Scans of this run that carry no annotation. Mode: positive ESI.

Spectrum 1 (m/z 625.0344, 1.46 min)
475.994 2.0, 477.989 3.9, 540.006 10.3, 558.016 3.6, 622.029 100.0, 623.032 16.9

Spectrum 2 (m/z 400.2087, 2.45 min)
110.072 100.0, 115.961 32.0, 129.103 42.3, 133.968 36.1, 199.062 25.4, 217.083 30.2, 223.151 61.5, 240.132 24.3, 251.151 43.8

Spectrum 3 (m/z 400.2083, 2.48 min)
84.081 37.3, 110.072 85.3, 115.961 54.1, 129.100 75.0, 133.972 50.0, 163.073 43.4, 223.155 100.0

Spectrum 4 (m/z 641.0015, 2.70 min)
455.996 9.9, 540.013 7.5, 582.017 6.5, 601.965 6.9, 602.023 100.0, 603.027 13.3, 622.024 5.7

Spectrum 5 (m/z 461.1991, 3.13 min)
133.091 2.5, 459.110 2.7, 459.185 58.0, 461.199 100.0

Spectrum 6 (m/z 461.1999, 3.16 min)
102.092 3.3, 110.071 5.9, 285.133 3.1, 459.188 18.3, 461.199 100.0

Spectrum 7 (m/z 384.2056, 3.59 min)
89.060 17.6, 102.092 8.6, 133.086 10.7, 145.049 7.9, 202.105 7.5, 251.078 11.2, 331.215 11.7, 381.190 7.3, 381.699 19.4, 384.205 100.0

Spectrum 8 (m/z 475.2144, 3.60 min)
86.096 6.7, 202.111 5.4, 373.194 8.1, 475.216 100.0

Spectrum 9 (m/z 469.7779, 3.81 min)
89.059 100.0, 110.072 52.5, 177.117 44.3, 221.143 41.5, 238.091 59.0, 240.118 47.5

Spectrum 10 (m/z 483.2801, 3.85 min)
89.061 9.4, 108.044 5.4, 133.086 12.6, 156.014 7.4, 156.076 12.8, 177.112 5.6, 311.082 33.0, 312.085 8.3, 349.028 5.3, 367.041 25.6, 370.027 6.6, 385.048 100.0, 386.055 15.1, 387.043 5.1

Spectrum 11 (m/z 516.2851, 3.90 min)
89.061 7.1, 133.085 11.4, 333.066 13.6, 513.271 8.7, 514.287 8.1, 516.282 100.0

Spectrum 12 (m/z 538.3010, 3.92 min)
86.095 2.8, 89.060 3.9, 120.082 2.8, 133.087 5.7, 155.068 3.0, 166.066 2.6, 202.108 2.6, 535.242 3.8, 535.294 3.6, 535.798 4.3, 536.289 3.3, 538.297 100.0

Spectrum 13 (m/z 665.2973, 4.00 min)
86.097 3.5, 110.069 8.1, 120.083 3.8, 155.081 5.0, 156.076 7.4, 201.120 3.1, 226.129 4.5, 269.166 3.0, 602.025 2.9, 622.034 28.0, 665.297 100.0

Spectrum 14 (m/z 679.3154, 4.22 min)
70.066 3.8, 86.098 6.4, 110.072 8.5, 120.082 6.9, 127.087 2.6, 129.103 5.0, 159.088 2.6, 209.101 2.9, 622.025 5.1, 679.316 100.0

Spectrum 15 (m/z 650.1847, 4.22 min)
110.073 11.5, 120.081 8.3, 129.103 9.4, 518.139 14.5, 519.144 5.4, 546.155 4.8, 560.140 6.3, 590.168 5.0, 591.169 25.1, 592.177 7.0, 619.159 26.0, 620.168 11.4, 648.183 5.9, 650.183 100.0

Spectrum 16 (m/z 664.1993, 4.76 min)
120.080 8.1, 602.006 9.8, 605.188 7.1, 618.158 31.7, 619.160 12.2, 620.161 5.8, 622.027 32.7, 631.155 5.6, 633.119 6.7, 633.181 88.8, 634.185 42.1, 636.181 5.4, 662.210 10.2, 664.199 100.0

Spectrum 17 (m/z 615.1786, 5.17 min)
155.068 2.4, 540.001 2.0, 556.171 6.0, 557.168 4.7, 559.138 3.2, 611.361 1.7, 612.358 4.4, 613.378 5.3, 615.182 100.0

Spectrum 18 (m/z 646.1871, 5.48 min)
530.144 4.5, 557.169 9.7, 581.236 9.0, 587.175 10.5, 615.169 7.4, 619.157 8.6, 620.164 5.1, 631.170 6.1, 644.010 15.6, 644.192 8.9, 646.187 100.0

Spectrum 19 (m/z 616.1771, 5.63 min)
498.150 1.2, 543.147 0.6, 555.169 1.9, 556.171 0.9, 557.164 28.3, 558.167 11.1, 559.167 1.8, 614.182 7.1, 616.177 100.0

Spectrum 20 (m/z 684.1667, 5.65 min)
498.156 5.4, 521.142 60.3, 522.147 13.9, 539.154 9.7, 550.180 4.5, 579.146 7.3, 594.169 52.0, 595.176 16.7, 612.180 10.0, 638.160 6.0, 654.179 8.4, 656.168 100.0, 657.170 36.1, 658.176 6.8

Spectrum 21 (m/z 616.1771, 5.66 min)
498.150 1.3, 543.149 0.7, 555.169 2.3, 556.171 0.8, 557.164 33.7, 558.167 12.8, 559.170 2.2, 614.182 6.9, 616.178 100.0

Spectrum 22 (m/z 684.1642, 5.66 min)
498.150 7.6, 521.141 56.2, 522.145 24.7, 539.152 7.2, 579.150 10.1, 594.168 43.2, 595.171 21.9, 612.176 11.7, 638.154 6.9, 654.179 10.4, 655.178 5.6, 656.169 100.0, 657.173 43.2, 658.178 9.6

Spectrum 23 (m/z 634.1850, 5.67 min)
557.164 13.3, 558.163 4.3, 573.149 7.1, 591.173 6.6, 603.175 4.5, 604.138 4.2, 614.178 4.9, 616.178 100.0, 617.181 39.3, 618.186 8.3, 624.678 5.2, 628.148 4.6, 632.172 28.5, 634.178 11.9

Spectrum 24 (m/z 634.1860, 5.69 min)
518.135 3.2, 557.165 15.7, 558.170 4.5, 573.153 3.6, 588.187 3.2, 603.167 3.1, 614.183 7.1, 615.186 3.2, 616.178 100.0, 617.178 37.7, 618.179 7.1, 631.137 3.2, 632.171 26.3, 634.185 7.4

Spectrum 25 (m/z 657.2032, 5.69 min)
557.164 10.6, 558.165 4.4, 614.181 7.2, 615.186 2.7, 616.177 100.0, 617.180 43.0, 618.183 8.2

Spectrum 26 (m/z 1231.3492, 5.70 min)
498.151 3.8, 571.179 18.7, 572.182 6.7, 597.156 2.6, 613.174 6.8, 614.177 3.4, 615.170 100.0, 616.174 48.2, 617.179 13.0, 618.183 2.3, 1229.358 7.4, 1231.350 55.6

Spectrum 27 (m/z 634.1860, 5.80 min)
184.080 3.4, 557.162 11.3, 558.167 3.8, 573.157 4.2, 588.181 5.1, 591.160 5.6, 614.183 8.6, 615.183 3.8, 616.179 100.0, 617.179 36.2, 618.176 10.6, 628.138 4.0, 632.171 21.6, 634.185 5.3

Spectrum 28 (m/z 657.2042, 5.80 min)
557.164 10.8, 558.166 4.4, 614.181 6.5, 615.183 2.5, 616.178 100.0, 617.180 44.0, 618.183 7.3

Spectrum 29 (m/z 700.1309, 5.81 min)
616.180 8.3, 654.117 9.1, 655.138 9.2, 663.127 9.2, 663.630 8.4, 670.133 8.7, 671.147 6.5, 672.062 6.7, 672.134 100.0, 673.139 47.3, 674.132 9.7, 690.144 81.4, 691.145 44.2, 692.154 11.6

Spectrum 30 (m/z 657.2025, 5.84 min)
557.164 11.1, 558.166 3.7, 614.180 7.3, 615.184 2.5, 616.177 100.0, 617.180 42.0, 618.183 8.8

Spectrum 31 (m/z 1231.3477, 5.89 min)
155.071 5.6, 498.148 2.4, 571.181 22.9, 572.186 8.1, 597.171 2.5, 613.169 10.8, 614.181 2.6, 615.170 100.0, 616.174 45.1, 617.178 15.1, 618.177 3.5, 1229.349 11.3, 1231.348 51.4

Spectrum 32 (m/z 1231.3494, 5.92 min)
155.071 6.9, 205.108 3.6, 498.146 4.9, 571.178 23.1, 572.185 7.2, 597.159 3.7, 613.165 10.2, 614.171 8.9, 615.092 5.5, 615.168 100.0, 616.175 61.5, 617.179 17.7, 1229.342 10.2, 1231.350 58.9

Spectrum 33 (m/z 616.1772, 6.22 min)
393.969 0.8, 477.987 1.0, 498.152 0.9, 540.007 1.9, 543.144 1.0, 555.165 2.1, 556.169 0.7, 557.164 30.6, 558.015 1.2, 558.166 14.0, 559.174 2.0, 572.151 1.6, 614.182 6.9, 616.178 100.0

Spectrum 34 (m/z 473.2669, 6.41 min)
120.966 13.4, 176.993 3.2, 195.004 12.7, 313.275 29.4, 314.279 7.3, 353.270 8.0, 405.168 4.6, 415.221 9.6, 433.232 100.0, 434.233 5.5

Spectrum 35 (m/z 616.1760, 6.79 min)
331.953 1.9, 393.973 2.8, 413.980 2.6, 433.291 6.1, 455.991 2.1, 475.994 2.8, 477.991 6.9, 540.008 8.4, 555.169 3.1, 557.165 28.1, 558.020 6.3, 558.167 11.2, 614.177 9.7, 616.176 100.0

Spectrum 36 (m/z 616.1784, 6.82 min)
146.983 2.3, 393.967 3.1, 433.294 5.1, 455.981 3.7, 475.993 2.7, 477.992 4.5, 540.007 10.0, 557.163 32.3, 557.280 3.4, 558.019 4.3, 558.168 10.7, 559.170 3.9, 614.178 7.7, 616.177 100.0

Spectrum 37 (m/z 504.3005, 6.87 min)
102.092 9.8, 120.967 10.2, 146.979 2.4, 164.008 14.7, 283.264 100.0, 284.268 25.6, 285.274 3.3, 341.306 37.5, 342.310 8.8, 380.314 9.3, 381.324 2.4, 461.265 17.3, 462.269 5.0, 504.298 29.9

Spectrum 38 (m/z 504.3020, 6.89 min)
95.086 2.6, 102.090 7.5, 104.108 4.7, 120.966 14.8, 164.009 18.1, 283.264 100.0, 284.266 22.5, 285.280 4.2, 341.305 46.5, 342.306 13.0, 380.313 6.7, 461.265 18.7, 462.266 6.2, 504.301 27.3

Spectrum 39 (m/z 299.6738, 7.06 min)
104.108 29.9, 112.991 19.9, 130.999 14.2, 136.931 29.3, 139.032 12.7, 154.942 25.4, 172.952 35.5, 180.959 12.6, 184.074 100.0, 190.962 16.0, 198.969 22.6, 210.968 25.9, 216.980 22.5, 228.979 18.6

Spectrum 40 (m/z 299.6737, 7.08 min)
104.107 37.6, 112.990 13.7, 131.002 29.4, 136.931 27.8, 149.012 9.4, 154.942 30.4, 172.955 28.1, 180.960 10.6, 184.074 100.0, 190.963 18.2, 198.968 21.4, 210.968 14.3, 216.980 16.0, 228.979 21.9

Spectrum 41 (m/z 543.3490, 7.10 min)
86.096 7.8, 104.108 36.7, 105.112 3.1, 146.983 22.2, 184.075 5.6, 195.003 2.9, 341.306 26.7, 342.311 4.1, 443.251 4.7, 461.258 7.5, 477.226 6.0, 487.280 100.0, 488.280 14.6, 524.369 3.5

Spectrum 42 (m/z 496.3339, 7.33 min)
184.074 9.4, 355.320 11.0, 437.206 18.9, 496.330 100.0

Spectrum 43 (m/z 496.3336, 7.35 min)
155.012 4.2, 184.076 12.5, 355.318 6.0, 437.204 14.2, 496.330 100.0

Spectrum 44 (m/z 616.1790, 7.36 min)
352.946 4.4, 393.968 6.3, 413.977 4.9, 455.986 8.5, 475.990 6.5, 477.993 11.5, 540.005 27.9, 557.162 30.3, 558.171 10.8, 613.407 6.3, 613.903 7.9, 614.163 4.3, 616.175 100.0

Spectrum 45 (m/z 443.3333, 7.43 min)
176.995 6.7, 441.236 17.6, 443.335 100.0

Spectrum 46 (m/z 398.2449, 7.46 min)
398.246 100.0

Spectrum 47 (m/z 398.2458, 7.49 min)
396.228 2.8, 398.245 100.0

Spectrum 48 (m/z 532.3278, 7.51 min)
102.092 11.2, 142.084 2.5, 311.295 100.0, 312.299 21.8, 313.302 2.1, 408.347 7.4, 532.329 33.4

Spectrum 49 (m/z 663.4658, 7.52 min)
184.074 5.5, 204.029 2.0, 284.333 2.3, 622.017 2.3, 663.466 100.0

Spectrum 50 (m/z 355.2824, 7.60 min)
303.185 2.7, 317.180 5.0, 335.191 10.3, 355.282 100.0

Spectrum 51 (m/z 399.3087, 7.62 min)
115.965 1.2, 131.085 1.7, 169.105 1.5, 175.016 4.7, 184.073 1.3, 231.079 2.9, 311.296 5.5, 312.294 1.9, 399.308 100.0

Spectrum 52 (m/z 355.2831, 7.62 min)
285.177 3.4, 303.187 10.5, 317.178 3.9, 335.189 3.7, 355.283 100.0

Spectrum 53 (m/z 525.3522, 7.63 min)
104.107 3.1, 155.012 7.1, 173.023 4.7, 184.073 15.6, 341.306 33.6, 342.309 6.9, 354.303 4.0, 355.307 2.7, 447.293 3.0, 523.326 5.0, 525.353 100.0

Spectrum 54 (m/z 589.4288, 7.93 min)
184.072 6.6, 311.294 2.0, 519.256 8.1, 589.428 100.0

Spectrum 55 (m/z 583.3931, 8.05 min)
155.011 1.5, 389.254 1.7, 395.354 6.8, 396.354 2.7, 447.298 1.6, 519.267 1.3, 581.370 1.5, 583.393 100.0

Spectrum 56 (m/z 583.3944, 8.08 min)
155.012 0.8, 173.022 1.1, 331.210 0.7, 389.253 1.7, 395.347 1.8, 396.357 0.9, 447.295 0.8, 519.259 0.9, 558.014 0.7, 583.394 100.0

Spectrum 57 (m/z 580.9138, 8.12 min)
395.353 100.0, 408.349 31.3

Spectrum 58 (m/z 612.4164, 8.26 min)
184.079 2.7, 184.889 2.3, 557.164 3.1, 609.391 1.7, 609.460 2.1, 612.415 100.0

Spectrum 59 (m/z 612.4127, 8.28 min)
371.243 1.0, 389.254 1.4, 447.295 1.9, 483.249 1.0, 557.178 0.9, 609.361 1.0, 612.416 100.0

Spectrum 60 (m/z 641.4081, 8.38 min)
134.061 1.0, 184.073 0.9, 283.266 0.8, 301.209 1.0, 377.243 0.8, 638.388 1.4, 639.332 1.1, 639.391 15.2, 641.409 100.0

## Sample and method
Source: Mus musculus
Mass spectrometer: impact
Preparation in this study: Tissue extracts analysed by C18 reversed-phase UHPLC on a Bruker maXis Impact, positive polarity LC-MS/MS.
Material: vagina
Treatment: Candida colonization
Method: C18 RP-UHPLC positive maXis Impact
Keywords: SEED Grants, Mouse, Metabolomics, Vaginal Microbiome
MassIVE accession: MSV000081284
